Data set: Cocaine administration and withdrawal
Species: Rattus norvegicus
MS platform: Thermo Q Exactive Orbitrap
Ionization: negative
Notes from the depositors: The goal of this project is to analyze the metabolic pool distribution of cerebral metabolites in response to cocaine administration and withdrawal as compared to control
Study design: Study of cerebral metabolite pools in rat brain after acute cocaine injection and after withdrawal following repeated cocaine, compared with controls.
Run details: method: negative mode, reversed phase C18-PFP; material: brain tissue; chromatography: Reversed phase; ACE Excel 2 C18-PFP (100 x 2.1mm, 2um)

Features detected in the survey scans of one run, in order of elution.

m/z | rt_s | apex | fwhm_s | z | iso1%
412.3 | 306 | 1.3e4 | 2 | - | -
245.1 | 306 | 1.1e4 | 2 | - | -
625.3 | 306 | 7.7e3 | 5 | - | -
857.5 | 306 | 7.2e3 | 3 | - | -
460.3 | 306 | 6.4e3 | 9 | - | -
367.3 | 306 | 6.0e3 | 10 | - | -
265.2 | 306 | 2.0e4 | 2 | - | -
430.2 | 306 | 1.2e4 | 4 | - | -
609.4 | 306 | 9.2e3 | 3 | - | -
414.5 | 306 | 8.7e3 | 6 | - | -
426.3 | 306 | 7.7e3 | 2 | - | -
382.3 | 306 | 7.5e3 | 2 | - | -
916.3 | 306 | 6.9e3 | 5 | - | -
966.3 | 306 | 6.7e3 | 4 | - | -
326.3 | 306 | 5.6e3 | 12 | - | -
315.3 | 307 | 3.3e4 | 2 | - | -
301.1 | 307 | 2.4e4 | 3 | 1 | 25
939.8 | 307 | 1.1e4 | 5 | - | -
784.4 | 307 | 9.5e3 | 4 | - | -
611.5 | 307 | 9.0e3 | 4 | - | -
832.9 | 307 | 7.0e3 | 4 | - | -
747.0 | 307 | 6.3e3 | 5 | - | -
396.3 | 307 | 6.2e3 | 3 | - | -
936.2 | 307 | 5.9e3 | 2 | - | -
463.2 | 307 | 2.2e4 | 2 | - | -
432.3 | 307 | 9.5e3 | 3 | - | -
286.8 | 307 | 8.3e3 | 6 | - | -
440.9 | 307 | 8.2e3 | 3 | - | -
410.4 | 307 | 5.7e3 | 5 | - | -
329.2 | 308 | 1.6e4 | 2 | - | -
250.7 | 308 | 1.2e4 | 2 | - | -
840.2 | 308 | 9.4e3 | 3 | 1 | 34
949.1 | 308 | 7.5e3 | 3 | - | -
703.3 | 308 | 6.6e3 | 5 | - | -
337.2 | 308 | 1.8e4 | 3 | - | -
498.5 | 308 | 1.7e4 | 2 | - | -
951.2 | 308 | 1.7e4 | 4 | - | -
101.0 | 308 | 1.2e4 | 16 | - | -
776.3 | 308 | 1.0e4 | 7 | - | -
715.5 | 308 | 7.8e3 | 7 | - | -
230.2 | 308 | 7.0e3 | 1 | - | -
362.3 | 308 | 6.8e3 | 7 | - | -
725.2 | 308 | 6.7e3 | 5 | - | -
842.9 | 308 | 6.6e3 | 3 | - | -
742.0 | 308 | 6.2e3 | 4 | - | -
303.3 | 308 | 6.1e3 | 11 | - | -
420.3 | 308 | 5.7e3 | 7 | - | -
448.4 | 309 | 3.1e4 | 2 | 1 | 42
740.4 | 309 | 1.9e4 | 1 | 1 | 43
493.1 | 309 | 1.8e4 | 3 | - | -
701.2 | 309 | 1.8e4 | 2 | 1 | 28
479.4 | 309 | 1.5e4 | 2 | - | -
784.8 | 309 | 1.2e4 | 3 | 1 | 65
354.7 | 309 | 1.1e4 | 5 | - | -
514.1 | 309 | 9.1e3 | 2 | - | -
986.8 | 309 | 7.9e3 | 3 | - | -
924.7 | 309 | 7.0e3 | 11 | - | -
529.2 | 309 | 6.9e3 | 11 | - | -
755.0 | 309 | 6.0e3 | 2 | - | -
919.4 | 309 | 5.6e3 | 6 | - | -
319.3 | 309 | 3.1e4 | 7 | 1 | 28
304.2 | 309 | 1.8e4 | 2 | - | -
305.3 | 309 | 1.4e4 | 3 | - | -
513.3 | 309 | 1.0e4 | 3 | - | -
976.4 | 309 | 7.5e3 | 3 | - | -
877.3 | 309 | 7.4e3 | 7 | - | -
956.9 | 309 | 7.1e3 | 5 | - | -
987.4 | 309 | 6.6e3 | 4 | - | -
826.0 | 309 | 6.2e3 | 5 | - | -
402.2 | 309 | 2.4e4 | 3 | - | -
392.4 | 309 | 2.3e4 | 3 | - | -
475.2 | 309 | 1.4e4 | 3 | - | -
728.4 | 309 | 9.5e3 | 2 | - | -
972.9 | 309 | 8.5e3 | 11 | - | -
518.4 | 309 | 7.9e3 | 5 | - | -
623.2 | 309 | 7.6e3 | 2 | - | -
581.1 | 309 | 6.6e3 | 4 | - | -
494.2 | 310 | 2.7e4 | 2 | - | -
203.2 | 310 | 2.3e4 | 2 | - | -
493.7 | 310 | 1.4e4 | 3 | - | -
809.6 | 310 | 1.3e4 | 2 | - | -
648.8 | 310 | 1.3e4 | 3 | - | -
433.2 | 310 | 1.1e4 | 4 | - | -
981.0 | 310 | 1.1e4 | 3 | - | -
979.0 | 310 | 1.1e4 | 2 | 1 | 53
461.3 | 310 | 1.0e4 | 4 | - | -
592.5 | 310 | 9.8e3 | 3 | - | -
435.3 | 310 | 9.8e3 | 4 | - | -
624.7 | 310 | 9.3e3 | 2 | - | -
344.6 | 310 | 9.1e3 | 2 | - | -
912.5 | 310 | 8.8e3 | 2 | - | -
507.3 | 310 | 8.7e3 | 4 | - | -
485.2 | 310 | 7.8e3 | 2 | - | -
282.5 | 310 | 7.4e3 | 3 | - | -
796.8 | 310 | 7.2e3 | 5 | - | -
585.3 | 310 | 7.1e3 | 3 | - | -
508.9 | 310 | 6.8e3 | 4 | - | -
922.9 | 310 | 6.7e3 | 5 | - | -
786.8 | 310 | 6.7e3 | 4 | - | -
535.4 | 310 | 6.6e3 | 3 | - | -
489.2 | 310 | 6.6e3 | 8 | - | -
173.1 | 310 | 6.5e3 | 4 | - | -
280.2 | 310 | 6.5e3 | 4 | - | -
868.2 | 310 | 6.5e3 | 5 | - | -
996.1 | 310 | 6.4e3 | 2 | - | -
515.4 | 310 | 6.4e3 | 6 | - | -
553.2 | 310 | 6.2e3 | 4 | - | -
904.7 | 310 | 6.1e3 | 4 | - | -
540.4 | 310 | 5.9e3 | 6 | - | -
720.7 | 310 | 5.8e3 | 3 | - | -
405.3 | 310 | 5.6e3 | 7 | - | -
874.4 | 310 | 2.8e4 | 4 | - | -
294.1 | 310 | 1.9e4 | 4 | - | -
360.1 | 310 | 1.5e4 | 3 | - | -
891.3 | 310 | 1.1e4 | 3 | - | -
664.5 | 310 | 7.8e3 | 2 | - | -
368.4 | 310 | 7.1e3 | 3 | - | -
736.7 | 310 | 7.0e3 | 4 | - | -
434.2 | 310 | 6.0e3 | 3 | - | -
651.2 | 310 | 5.7e3 | 3 | - | -
801.0 | 310 | 5.7e3 | 3 | - | -
705.2 | 311 | 2.1e4 | 2 | 1 | 34
766.6 | 311 | 2.0e4 | 3 | - | -
686.9 | 311 | 1.7e4 | 4 | - | -
318.3 | 311 | 1.4e4 | 2 | - | -
531.4 | 311 | 1.0e4 | 3 | - | -
206.9 | 311 | 9.5e3 | 4 | - | -
742.6 | 311 | 8.3e3 | 4 | - | -
747.6 | 311 | 7.5e3 | 5 | - | -
469.3 | 311 | 6.9e3 | 3 | - | -
812.0 | 311 | 6.4e3 | 3 | - | -
363.3 | 311 | 6.4e3 | 8 | - | -
804.4 | 311 | 6.0e3 | 6 | - | -
727.0 | 311 | 2.0e4 | 1 | - | -
263.2 | 311 | 1.8e4 | 2 | - | -
115.1 | 311 | 1.8e4 | 11 | - | -
235.2 | 311 | 1.3e4 | 5 | - | -
266.2 | 311 | 1.1e4 | 5 | - | -
167.0 | 311 | 1.1e4 | 4 | - | -
788.2 | 311 | 7.5e3 | 2 | - | -
831.9 | 311 | 6.6e3 | 5 | - | -
864.7 | 311 | 6.5e3 | 2 | - | -
915.3 | 311 | 6.3e3 | 4 | 1 | 83
765.5 | 311 | 6.3e3 | 7 | - | -
422.3 | 311 | 5.9e3 | 6 | - | -
285.3 | 311 | 3.4e4 | 2 | - | -
340.4 | 311 | 1.4e4 | 3 | - | -
384.4 | 311 | 1.3e4 | 2 | - | -
751.8 | 311 | 1.2e4 | 3 | - | -
289.1 | 311 | 8.1e3 | 2 | - | -
881.2 | 311 | 7.5e3 | 5 | - | -
826.6 | 311 | 6.7e3 | 3 | - | -
417.2 | 312 | 1.6e4 | 9 | - | -
388.3 | 312 | 9.2e3 | 3 | - | -
418.3 | 312 | 8.7e3 | 4 | - | -
428.6 | 312 | 6.8e3 | 5 | - | -
481.4 | 312 | 6.8e3 | 2 | - | -
443.4 | 312 | 6.3e3 | 2 | - | -
822.6 | 312 | 1.7e4 | 9 | - | -
771.1 | 312 | 1.6e4 | 4 | - | -
951.0 | 312 | 1.6e4 | 2 | - | -
387.1 | 312 | 1.5e4 | 3 | - | -
940.2 | 312 | 1.3e4 | 3 | - | -
858.6 | 312 | 1.0e4 | 4 | 1 | 69
738.5 | 312 | 9.4e3 | 10 | - | -
329.3 | 312 | 9.1e3 | 5 | - | -
850.2 | 312 | 8.4e3 | 2 | - | -
541.4 | 312 | 8.2e3 | 2 | - | -
806.5 | 312 | 7.6e3 | 6 | - | -
954.0 | 312 | 5.9e3 | 4 | - | -
277.2 | 313 | 2.7e4 | 2 | - | -
889.2 | 313 | 2.3e4 | 4 | - | -
860.7 | 313 | 1.3e4 | 3 | - | -
949.8 | 313 | 1.3e4 | 4 | - | -
960.2 | 313 | 1.1e4 | 3 | - | -
979.2 | 313 | 1.1e4 | 6 | 1 | 68
716.5 | 313 | 7.1e3 | 2 | - | -
955.8 | 313 | 7.0e3 | 4 | - | -
789.4 | 313 | 6.9e3 | 3 | - | -
957.8 | 313 | 6.2e3 | 6 | - | -
943.2 | 313 | 6.0e3 | 2 | - | -
413.3 | 313 | 5.6e3 | 3 | - | -
403.3 | 313 | 2.5e4 | 2 | - | -
243.2 | 313 | 2.3e4 | 3 | - | -
461.3 | 313 | 1.9e4 | 2 | - | -
464.4 | 313 | 1.4e4 | 2 | - | -
791.6 | 313 | 9.3e3 | 3 | 1 | 59
700.5 | 313 | 7.6e3 | 9 | - | -
722.4 | 313 | 6.4e3 | 5 | - | -
985.3 | 313 | 6.2e3 | 4 | - | -
738.9 | 313 | 6.0e3 | 4 | - | -
758.4 | 313 | 5.8e3 | 4 | - | -
381.0 | 313 | 3.4e4 | 2 | 1 | 28
450.7 | 313 | 3.0e4 | 1 | - | -
903.3 | 313 | 1.7e4 | 2 | - | -
451.5 | 313 | 1.6e4 | 2 | - | -
306.2 | 313 | 1.6e4 | 2 | - | -
358.4 | 313 | 1.4e4 | 4 | - | -
356.2 | 313 | 1.3e4 | 3 | - | -
999.6 | 313 | 1.3e4 | 3 | - | -
